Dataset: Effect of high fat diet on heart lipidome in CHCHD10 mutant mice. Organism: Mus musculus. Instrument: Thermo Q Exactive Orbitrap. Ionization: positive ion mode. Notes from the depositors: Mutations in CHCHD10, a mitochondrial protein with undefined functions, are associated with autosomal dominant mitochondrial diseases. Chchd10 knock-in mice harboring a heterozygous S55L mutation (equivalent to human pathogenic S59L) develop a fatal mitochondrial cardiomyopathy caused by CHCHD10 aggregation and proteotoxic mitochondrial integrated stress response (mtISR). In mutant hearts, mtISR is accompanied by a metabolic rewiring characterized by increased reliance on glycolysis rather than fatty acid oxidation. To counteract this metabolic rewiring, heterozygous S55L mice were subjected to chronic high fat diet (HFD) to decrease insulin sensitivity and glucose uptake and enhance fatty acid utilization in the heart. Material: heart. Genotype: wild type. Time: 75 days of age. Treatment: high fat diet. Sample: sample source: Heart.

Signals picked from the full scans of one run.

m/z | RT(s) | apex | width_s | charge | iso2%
557.2824 | 415 | 3.3e5 | 10 | 1 | -
498.2355 | 415 | 3.3e5 | 10 | 1 | -
806.5691 | 416 | 2.0e6 | 5 | 1 | 18
369.3837 | 416 | 9.2e5 | 10 | 1 | -
810.6004 | 416 | 3.8e5 | 10 | 1 | -
782.5673 | 416 | 3.6e5 | 5 | 1 | -
400.3783 | 418 | 7.2e5 | 7 | 1 | -
370.3678 | 419 | 2.2e6 | 8 | 1 | 3
478.3889 | 421 | 1.2e6 | 11 | 1 | 5
535.3178 | 421 | 7.1e5 | 8 | 1 | -
649.3643 | 421 | 6.6e5 | 11 | 1 | 8
440.3731 | 421 | 5.0e5 | 10 | 1 | -
383.2724 | 421 | 3.6e5 | 8 | 1 | -
513.3359 | 422 | 4.9e5 | 10 | 1 | -
468.3081 | 424 | 1.5e6 | 8 | 1 | 4
502.2690 | 424 | 4.3e5 | 10 | 1 | -
486.2952 | 425 | 3.3e6 | 10 | 1 | 4
508.2774 | 425 | 1.1e6 | 10 | 1 | -
927.6190 | 425 | 3.7e5 | 7 | 1 | 15
420.3316 | 427 | 6.3e5 | 57 | 1 | -
280.2633 | 427 | 3.3e5 | 8 | 1 | -
689.4913 | 428 | 3.3e5 | 10 | 2 | -
562.3263 | 430 | 7.3e5 | 9 | 1 | 8
546.3528 | 431 | 2.9e6 | 9 | 1 | 4
638.4025 | 431 | 4.0e5 | 9 | 1 | -
511.3180 | 434 | 6.8e5 | 9 | 1 | -
489.3356 | 434 | 3.8e5 | 9 | 1 | -
270.3153 | 436 | 7.0e5 | 10 | 1 | -
550.3868 | 437 | 2.3e6 | 10 | 1 | 6
494.3606 | 438 | 5.0e5 | 10 | 1 | -
916.6566 | 438 | 4.2e5 | 9 | 1 | 15
587.3488 | 439 | 6.1e5 | 9 | 1 | -
377.2660 | 439 | 3.2e5 | 7 | 1 | -
326.3778 | 441 | 5.6e5 | 10 | 1 | -
565.3670 | 441 | 4.5e5 | 9 | 1 | -
438.3782 | 441 | 4.0e5 | 72 | - | -
498.4145 | 444 | 3.8e6 | 8 | 1 | -
608.3921 | 444 | 7.3e5 | 12 | - | -
631.3291 | 445 | 1.5e6 | 6 | - | -
872.6288 | 445 | 1.1e6 | 8 | - | -
622.4080 | 445 | 1.1e6 | 15 | - | -
554.1760 | 445 | 8.1e5 | 11 | 1 | -
666.3092 | 445 | 5.1e5 | 4 | - | -
371.1004 | 445 | 4.8e5 | 7 | - | -
614.3404 | 447 | 2.1e6 | 15 | - | -
626.2962 | 447 | 3.5e5 | 16 | - | -
506.3595 | 448 | 4.6e6 | 9 | - | -
548.3583 | 448 | 4.3e6 | 14 | 1 | -
524.4350 | 448 | 2.8e6 | 10 | - | -
608.3236 | 448 | 1.2e6 | 15 | - | -
823.4978 | 448 | 8.1e5 | 7 | 2 | -
565.3286 | 448 | 7.7e5 | 13 | - | -
1127.6734 | 448 | 7.0e5 | 8 | - | -
1085.6880 | 449 | 6.3e6 | 9 | 1 | 27
805.0252 | 449 | 1.7e6 | 8 | 2 | -
1074.1907 | 449 | 1.7e6 | 8 | 2 | -
1100.6447 | 449 | 1.2e6 | 8 | - | -
341.3040 | 449 | 1.2e6 | 10 | - | -
1066.7050 | 449 | 1.0e6 | 7 | 2 | -
1027.6671 | 449 | 9.1e5 | 8 | - | -
374.3621 | 449 | 8.7e5 | 14 | 1 | -
813.0112 | 449 | 8.2e5 | 8 | - | -
1167.6890 | 449 | 7.5e5 | 7 | - | -
1109.6962 | 449 | 6.9e5 | 7 | - | -
568.3363 | 449 | 5.0e5 | 10 | - | -
482.3237 | 450 | 6.0e6 | 8 | 1 | -
1070.2164 | 450 | 5.1e6 | 8 | 1 | -
1058.7197 | 450 | 1.9e6 | 9 | 2 | -
1005.6841 | 450 | 1.8e6 | 6 | 1 | -
552.3282 | 450 | 8.9e5 | 10 | 2 | -
1112.7054 | 450 | 8.8e5 | 8 | - | -
1077.6989 | 450 | 7.3e5 | 7 | 2 | -
632.3336 | 450 | 6.2e5 | 17 | - | -
261.9304 | 450 | 3.7e5 | 6 | - | -
808.0326 | 451 | 4.2e6 | 9 | 2 | -
543.3416 | 451 | 2.2e6 | 8 | 2 | -
550.8272 | 451 | 1.0e6 | 9 | - | -
758.5601 | 451 | 8.9e5 | 6 | - | -
828.6029 | 452 | 2.6e6 | 9 | 1 | -
1154.6925 | 452 | 1.1e6 | 13 | 1 | -
561.8160 | 452 | 1.1e6 | 9 | - | -
524.4814 | 452 | 8.4e5 | 7 | - | -
1073.7457 | 452 | 8.3e5 | 6 | 1 | -
554.3353 | 452 | 6.1e5 | 7 | - | -
507.3627 | 454 | 1.3e6 | 13 | - | -
655.4377 | 454 | 6.7e5 | 6 | - | -
506.3440 | 454 | 5.4e5 | 10 | - | -
669.3874 | 454 | 4.8e5 | 6 | - | -
623.3487 | 455 | 9.0e5 | 9 | 1 | -
679.4755 | 455 | 8.7e5 | 14 | 1 | -
691.2745 | 455 | 3.3e5 | 6 | - | -
630.3089 | 455 | 3.3e5 | 6 | - | -
631.3291 | 456 | 1.4e6 | 11 | - | -
572.3672 | 456 | 8.9e5 | 8 | 1 | -
687.2781 | 456 | 3.8e5 | 6 | 1 | -
809.5772 | 457 | 3.4e5 | 20 | 2 | -
784.5768 | 458 | 5.2e6 | 9 | 1 | 13
649.3637 | 458 | 2.7e6 | 11 | 1 | 7
671.3452 | 458 | 7.1e5 | 11 | 1 | -
666.3096 | 458 | 6.4e5 | 8 | - | -
714.5348 | 459 | 8.4e5 | 7 | 1 | -
452.3128 | 459 | 8.1e5 | 8 | 1 | -
300.2893 | 461 | 1.3e6 | 9 | 1 | -
442.3884 | 462 | 3.8e5 | 11 | 1 | -
506.4199 | 463 | 3.3e5 | 13 | - | -
694.4640 | 464 | 7.2e5 | 11 | 1 | -
1049.6497 | 464 | 4.5e5 | 6 | 1 | -
376.3181 | 464 | 3.5e5 | 15 | - | -
314.3411 | 465 | 2.7e6 | 13 | 1 | -
510.3547 | 465 | 7.8e5 | 9 | 1 | -
1027.6678 | 466 | 3.2e6 | 10 | 1 | 16
1008.6064 | 466 | 1.2e6 | 14 | - | -
838.5570 | 466 | 4.3e5 | 16 | 1 | -
993.6043 | 466 | 4.2e5 | 8 | - | -
588.2579 | 466 | 3.5e5 | 14 | 1 | -
581.2400 | 466 | 3.4e5 | 12 | - | -
1005.6859 | 468 | 5.1e6 | 8 | 1 | 18
670.5093 | 468 | 1.1e6 | 9 | 1 | -
583.4434 | 468 | 7.7e5 | 9 | 1 | -
650.4379 | 468 | 7.0e5 | 10 | 1 | -
1023.5717 | 468 | 7.0e5 | 12 | - | -
996.6108 | 468 | 6.2e5 | 10 | 2 | -
310.3092 | 468 | 5.9e5 | 10 | 1 | -
982.6127 | 468 | 3.6e5 | 9 | 2 | -
854.5519 | 468 | 3.6e5 | 16 | 1 | -
341.3043 | 469 | 5.5e6 | 10 | 1 | 4
810.5998 | 469 | 1.1e6 | 5 | 1 | -
834.5999 | 469 | 9.2e5 | 5 | - | -
986.1220 | 469 | 8.9e5 | 9 | 1 | -
760.5821 | 469 | 6.9e5 | 5 | 1 | -
788.6132 | 469 | 6.8e5 | 5 | 1 | -
786.6002 | 469 | 6.7e5 | 5 | 1 | -
806.5674 | 469 | 6.5e5 | 5 | 1 | -
529.3985 | 469 | 6.3e5 | 10 | 1 | 13
566.2752 | 469 | 6.3e5 | 13 | 1 | -
1019.5577 | 469 | 5.6e5 | 10 | 1 | 53
782.5674 | 469 | 5.6e5 | 5 | 1 | -
758.5676 | 469 | 5.1e5 | 5 | 1 | -
741.9540 | 469 | 4.3e5 | 9 | 2 | -
421.2710 | 469 | 4.3e5 | 8 | 1 | -
1001.0869 | 469 | 4.2e5 | 5 | 1 | 50
902.8140 | 469 | 3.9e5 | 6 | 1 | -
876.7983 | 469 | 3.9e5 | 7 | 1 | -
808.5798 | 469 | 3.7e5 | 5 | - | -
595.2927 | 469 | 3.5e5 | 9 | - | -
579.2693 | 469 | 3.5e5 | 10 | 1 | -
1001.5903 | 470 | 1.8e6 | 10 | 1 | 28
354.3359 | 470 | 1.0e6 | 14 | - | -
1016.5496 | 470 | 6.7e5 | 10 | 1 | -
336.3254 | 470 | 6.1e5 | 14 | 1 | -
501.2972 | 470 | 5.3e5 | 9 | 2 | -
994.1056 | 470 | 4.3e5 | 8 | - | -
1005.0969 | 470 | 3.5e5 | 9 | 2 | -
856.5672 | 470 | 3.4e5 | 12 | - | -
714.4694 | 470 | 3.3e5 | 9 | 1 | -
1007.6031 | 471 | 2.5e6 | 13 | - | -
566.3809 | 471 | 7.8e5 | 8 | 1 | -
1024.5746 | 471 | 4.7e5 | 12 | - | -
576.4007 | 471 | 4.4e5 | 8 | 1 | -
1009.6114 | 471 | 3.9e5 | 12 | 1 | -
989.6565 | 471 | 3.3e5 | 6 | 1 | -
508.3391 | 473 | 1.4e6 | 11 | 1 | -
1029.5863 | 473 | 6.3e5 | 15 | 1 | -
542.2609 | 473 | 5.3e5 | 19 | 1 | -
340.3933 | 475 | 8.3e5 | 11 | 1 | -
496.4200 | 475 | 3.6e5 | 14 | - | -
526.2871 | 476 | 3.0e6 | 19 | 1 | 4
326.3048 | 476 | 2.1e6 | 8 | 1 | -
626.4830 | 476 | 1.1e6 | 8 | 1 | 9
538.3864 | 477 | 8.1e5 | 12 | 1 | -
611.2653 | 477 | 3.7e5 | 12 | 1 | -
664.4536 | 477 | 3.5e5 | 11 | 1 | -
373.2110 | 478 | 1.1e6 | 7 | 1 | -
367.1941 | 478 | 3.8e5 | 10 | 1 | -
435.1815 | 478 | 3.6e5 | 10 | 1 | -
954.6720 | 479 | 5.2e5 | 10 | 1 | 20
508.3764 | 484 | 6.5e6 | 10 | 1 | 4
530.3577 | 484 | 5.7e5 | 10 | 1 | -
582.4576 | 485 | 7.0e5 | 9 | 1 | -
625.3647 | 485 | 5.4e5 | 12 | 1 | 8
728.5524 | 485 | 3.6e5 | 9 | 1 | 10
454.3889 | 487 | 3.1e6 | 16 | 1 | 4
651.3803 | 487 | 2.4e6 | 11 | 1 | 9
673.3621 | 487 | 7.5e5 | 11 | 1 | -
910.6462 | 489 | 6.1e5 | 10 | 1 | 17
609.3913 | 489 | 4.4e5 | 10 | 1 | -
537.3335 | 494 | 9.7e5 | 10 | 1 | -
684.5257 | 494 | 4.9e5 | 10 | 1 | 9
515.3519 | 494 | 4.8e5 | 11 | 1 | -
747.5339 | 494 | 3.7e5 | 10 | 2 | -
866.6200 | 498 | 8.1e5 | 10 | 1 | 16
538.4305 | 498 | 5.2e5 | 9 | 1 | -
538.3868 | 499 | 3.4e6 | 12 | 1 | 6
282.2790 | 499 | 1.0e6 | 11 | 1 | -
510.3919 | 500 | 2.9e6 | 11 | 1 | 5
678.4701 | 500 | 9.9e5 | 15 | 1 | 9
431.3841 | 500 | 9.1e5 | 10 | 1 | -
725.5207 | 500 | 4.6e5 | 10 | 2 | -
930.4251 | 503 | 3.1e6 | 10 | 1 | 18
563.3487 | 503 | 3.0e6 | 8 | 1 | 5
541.3667 | 503 | 2.0e6 | 8 | 1 | -
408.3081 | 503 | 1.3e6 | 8 | 1 | -
411.3035 | 503 | 1.2e6 | 8 | 1 | -
677.3953 | 503 | 1.1e6 | 11 | 1 | 11
411.1815 | 503 | 6.5e5 | 10 | 1 | -
532.3734 | 503 | 5.3e5 | 7 | 1 | -
444.3310 | 503 | 5.3e5 | 8 | 1 | -
560.3685 | 503 | 5.2e5 | 10 | 1 | -
579.3225 | 503 | 4.3e5 | 10 | 1 | 14
929.4055 | 503 | 4.2e5 | 8 | - | -
424.2820 | 503 | 4.1e5 | 10 | 1 | -
523.3569 | 503 | 3.9e5 | 11 | - | -
699.3776 | 503 | 3.3e5 | 11 | 1 | -
907.3490 | 504 | 3.0e6 | 10 | 1 | 18
986.4876 | 504 | 2.7e6 | 8 | 1 | 22
546.3527 | 504 | 2.1e6 | 8 | - | -
972.4722 | 504 | 1.6e6 | 10 | 1 | 22
923.3228 | 504 | 1.0e6 | 11 | 1 | 26
418.2159 | 504 | 7.9e5 | 8 | 1 | -
958.4563 | 504 | 4.4e5 | 10 | 1 | 21
429.1542 | 504 | 4.2e5 | 11 | 1 | 37
846.5634 | 505 | 6.8e5 | 10 | 1 | 18
640.4988 | 505 | 6.6e5 | 8 | 1 | -
361.1668 | 505 | 6.0e5 | 11 | 1 | 37
349.2111 | 505 | 3.3e5 | 10 | 1 | -
790.5584 | 506 | 6.4e5 | 10 | 1 | -
703.5069 | 506 | 5.9e5 | 11 | 2 | -
386.3253 | 507 | 1.2e6 | 12 | 1 | -
569.4019 | 507 | 3.8e5 | 8 | 1 | -
757.6475 | 509 | 7.9e5 | 8 | 1 | 12
494.4045 | 509 | 3.4e5 | 10 | 1 | -
822.5935 | 510 | 6.9e5 | 10 | 1 | 15
448.2960 | 510 | 4.6e5 | 10 | 1 | -
510.2928 | 511 | 2.2e6 | 11 | 1 | 4
931.6501 | 511 | 1.5e6 | 7 | 1 | 14
953.6322 | 511 | 8.8e5 | 7 | 1 | 13
504.2845 | 511 | 7.0e5 | 10 | 1 | 15
975.6140 | 511 | 4.7e5 | 7 | 1 | 13
526.2668 | 511 | 3.8e5 | 11 | 1 | -
681.4940 | 512 | 6.5e5 | 8 | 2 | -
492.3445 | 515 | 7.9e5 | 10 | 1 | -
596.4733 | 516 | 5.9e5 | 9 | 1 | -
520.4213 | 518 | 5.6e6 | 9 | 1 | 6
659.4819 | 518 | 5.6e5 | 10 | 2 | -
503.3944 | 518 | 3.9e5 | 9 | 1 | -
589.3649 | 521 | 5.7e5 | 11 | 1 | -
778.5678 | 521 | 4.6e5 | 10 | 1 | 13
567.3832 | 521 | 4.2e5 | 11 | 1 | -
326.3781 | 522 | 2.7e6 | 14 | 1 | 3
846.5636 | 523 | 3.9e5 | 24 | 1 | -
312.3625 | 524 | 2.2e6 | 11 | 1 | 3
468.3460 | 524 | 7.2e5 | 9 | 1 | -
637.4686 | 524 | 5.5e5 | 11 | 2 | -
408.3084 | 526 | 1.7e6 | 9 | 1 | -
546.3534 | 526 | 1.3e6 | 10 | 1 | 5
822.5638 | 526 | 8.0e5 | 10 | 1 | 16
628.1951 | 526 | 7.8e5 | 11 | 1 | 37
424.2823 | 526 | 7.5e5 | 7 | 1 | -
790.5596 | 526 | 6.3e5 | 12 | 1 | 14
431.3844 | 526 | 3.9e5 | 15 | 1 | -
844.5468 | 526 | 3.7e5 | 9 | 1 | -
394.2166 | 527 | 8.4e5 | 14 | 1 | -
337.1672 | 527 | 5.9e5 | 11 | 1 | 40
552.4028 | 527 | 3.9e5 | 11 | 1 | -
508.4365 | 528 | 1.2e6 | 10 | 1 | 11
523.3608 | 528 | 9.1e5 | 7 | - | -
552.4472 | 528 | 4.0e5 | 10 | 1 | -
968.2282 | 529 | 3.6e5 | 9 | 1 | 13
814.5594 | 529 | 3.3e5 | 12 | 1 | -
539.3499 | 530 | 9.7e5 | 7 | 1 | -
459.3682 | 530 | 6.8e5 | 10 | 1 | -
517.3676 | 530 | 6.7e5 | 9 | 1 | -
481.3503 | 530 | 4.9e5 | 9 | 1 | -
309.2788 | 530 | 4.4e5 | 10 | 1 | -
387.3040 | 530 | 4.2e5 | 9 | 1 | -
838.5593 | 530 | 3.9e5 | 19 | 1 | -
476.3949 | 532 | 2.0e6 | 10 | 1 | 5
615.4557 | 533 | 4.6e5 | 10 | 2 | -
500.4314 | 534 | 5.7e5 | 11 | 1 | -
565.3654 | 538 | 1.7e6 | 9 | 1 | -
543.3834 | 538 | 1.3e6 | 10 | 1 | 5
413.3200 | 538 | 7.5e5 | 10 | 1 | 4
593.4429 | 539 | 3.8e5 | 10 | 2 | -
786.5958 | 542 | 4.4e5 | 10 | 1 | -
432.3688 | 546 | 6.4e5 | 10 | 1 | 4
309.2790 | 546 | 5.9e5 | 10 | 1 | -
437.3242 | 546 | 3.4e5 | 9 | 1 | -
571.4297 | 547 | 3.7e5 | 10 | 2 | -
552.4031 | 551 | 2.3e6 | 11 | 1 | 6
651.3809 | 551 | 6.3e5 | 14 | 1 | 9
742.5680 | 553 | 6.6e5 | 10 | 1 | 11
925.5209 | 554 | 1.3e6 | 10 | 1 | 15
947.5029 | 554 | 7.5e5 | 10 | 1 | 19
337.2737 | 554 | 4.2e5 | 11 | 1 | -
969.4847 | 554 | 3.3e5 | 10 | 1 | -
569.3989 | 557 | 8.1e5 | 9 | 1 | 6
439.3354 | 557 | 4.0e5 | 9 | 1 | -
591.3807 | 558 | 7.8e5 | 10 | 1 | 5
511.2833 | 559 | 5.6e5 | 10 | 1 | -
552.3100 | 559 | 4.8e5 | 11 | 1 | -
393.2976 | 563 | 5.0e5 | 15 | 1 | -
698.5417 | 564 | 9.1e5 | 10 | 1 | 10
604.4725 | 570 | 3.3e5 | 10 | 1 | 12
925.5202 | 572 | 3.6e6 | 10 | 1 | 17
328.3208 | 572 | 2.6e6 | 10 | 1 | 3
947.5019 | 572 | 2.3e6 | 11 | 1 | 15
969.4840 | 572 | 8.4e5 | 11 | 1 | 17
337.2735 | 572 | 7.1e5 | 11 | 1 | -
907.5099 | 572 | 7.0e5 | 11 | 1 | 16
569.4353 | 572 | 6.7e5 | 10 | 1 | 9
942.5469 | 572 | 6.2e5 | 11 | 1 | 16
632.5046 | 572 | 3.4e5 | 9 | 1 | 12
963.4711 | 572 | 3.3e5 | 11 | 1 | 19
991.4662 | 572 | 3.3e5 | 11 | 1 | 17
368.4251 | 573 | 3.0e6 | 12 | 1 | 4
654.5154 | 577 | 1.1e6 | 10 | 1 | 9
342.3730 | 577 | 3.3e5 | 16 | 1 | -
679.4116 | 587 | 1.1e6 | 12 | 1 | 8
701.3935 | 588 | 3.7e5 | 12 | 1 | 10
653.3957 | 589 | 1.2e6 | 11 | 1 | 7
675.3778 | 589 | 4.3e5 | 11 | 1 | -
925.5200 | 590 | 5.9e6 | 11 | 1 | 16
947.5014 | 590 | 3.8e6 | 11 | 1 | 15
907.5095 | 590 | 1.8e6 | 11 | 1 | 15
969.4835 | 590 | 1.5e6 | 11 | 1 | 16
942.5465 | 590 | 9.5e5 | 11 | 1 | 16
963.4708 | 590 | 5.6e5 | 11 | 1 | 21
991.4656 | 590 | 5.2e5 | 11 | 1 | 15
985.4527 | 590 | 4.1e5 | 11 | 1 | 20
610.4887 | 591 | 1.0e6 | 10 | 1 | 8
284.2947 | 605 | 3.5e5 | 11 | 1 | -
566.4630 | 606 | 8.0e5 | 10 | 1 | 7
565.3648 | 606 | 7.0e5 | 10 | 1 | 7
413.3194 | 608 | 3.3e5 | 11 | 1 | -
822.5637 | 609 | 1.8e6 | 23 | - | -
569.3984 | 609 | 1.6e6 | 10 | 1 | 5
543.3829 | 609 | 5.6e5 | 10 | 1 | 6
591.3802 | 610 | 1.7e6 | 10 | 1 | 5
310.3103 | 610 | 1.4e6 | 10 | 1 | 2
439.3351 | 610 | 8.1e5 | 10 | 1 | 5
790.5598 | 610 | 3.3e5 | 11 | 1 | 13
538.4233 | 614 | 8.0e5 | 11 | 1 | 7
838.5591 | 614 | 7.9e5 | 25 | 1 | -
820.5483 | 614 | 7.2e5 | 16 | 1 | -
510.4518 | 618 | 1.8e6 | 12 | 1 | 6
484.4360 | 621 | 3.8e6 | 10 | 1 | 5
823.5672 | 621 | 9.6e5 | 23 | - | -
800.5794 | 621 | 8.9e5 | 18 | 1 | 16
844.5459 | 621 | 5.9e5 | 11 | 1 | -
702.2134 | 621 | 5.7e5 | 11 | 1 | 47
381.2973 | 621 | 4.4e5 | 7 | 1 | -
774.5641 | 623 | 1.8e6 | 12 | 1 | 14
796.5464 | 623 | 9.8e5 | 9 | 1 | -
522.4365 | 623 | 6.3e5 | 9 | 1 | -
846.5621 | 623 | 3.7e5 | 15 | 1 | -
818.5896 | 627 | 4.7e5 | 14 | 1 | 15
840.5722 | 627 | 3.5e5 | 26 | 1 | -
494.3603 | 629 | 3.1e6 | 11 | 1 | 5
516.3424 | 629 | 9.4e5 | 11 | 1 | 5
672.5045 | 629 | 5.1e5 | 11 | 1 | -
814.5590 | 629 | 4.7e5 | 10 | 1 | -
824.5768 | 630 | 3.8e5 | 46 | 1 | -
538.3244 | 630 | 3.5e5 | 10 | 1 | -
336.3258 | 632 | 1.3e6 | 10 | 1 | -
798.5638 | 635 | 8.6e5 | 14 | 1 | -
413.2659 | 640 | 4.8e5 | 17 | 1 | -
391.2840 | 641 | 1.1e6 | 51 | 1 | -
340.3936 | 642 | 5.3e6 | 12 | 1 | 3
774.5639 | 643 | 5.3e5 | 12 | 1 | -
326.3779 | 651 | 3.9e5 | 11 | 1 | -
567.3802 | 652 | 1.3e6 | 11 | 1 | -
545.3983 | 652 | 8.9e5 | 10 | 1 | 5
415.3350 | 652 | 5.1e5 | 10 | 1 | -
927.5356 | 652 | 4.7e5 | 14 | 1 | 15
593.3957 | 653 | 2.4e6 | 11 | 1 | 6
571.4139 | 653 | 1.8e6 | 11 | 1 | 5
441.3507 | 653 | 9.1e5 | 11 | 1 | 4
609.3696 | 653 | 4.9e5 | 10 | 1 | 12
416.3732 | 657 | 4.1e5 | 15 | 1 | -
393.2974 | 658 | 7.4e5 | 15 | 1 | 3
580.4340 | 675 | 6.2e5 | 13 | 1 | 7
798.5642 | 675 | 3.6e5 | 21 | 1 | -
619.4115 | 676 | 5.4e5 | 10 | 1 | 10
597.4297 | 676 | 4.1e5 | 10 | 1 | 6
473.3180 | 677 | 1.8e6 | 10 | 1 | 6
574.4385 | 677 | 6.3e5 | 10 | 1 | 8
518.3760 | 677 | 4.0e5 | 10 | 1 | 6
925.5197 | 688 | 2.9e6 | 11 | 1 | 16
947.5015 | 688 | 1.5e6 | 11 | 1 | 15
969.4836 | 688 | 5.8e5 | 12 | 1 | -
836.5434 | 688 | 4.5e5 | 15 | 1 | -
942.5465 | 690 | 6.4e5 | 11 | 1 | 16
599.5032 | 690 | 4.8e5 | 12 | 1 | 10
370.4042 | 715 | 7.3e5 | 20 | 1 | 4
812.5438 | 717 | 3.5e5 | 11 | 1 | -
856.5117 | 719 | 1.4e6 | 11 | 1 | 17
878.4938 | 719 | 4.1e5 | 11 | 1 | 15
850.5952 | 726 | 6.4e5 | 12 | 1 | -
776.2321 | 729 | 4.2e5 | 12 | 1 | 56
802.5375 | 731 | 3.8e5 | 14 | 1 | 16
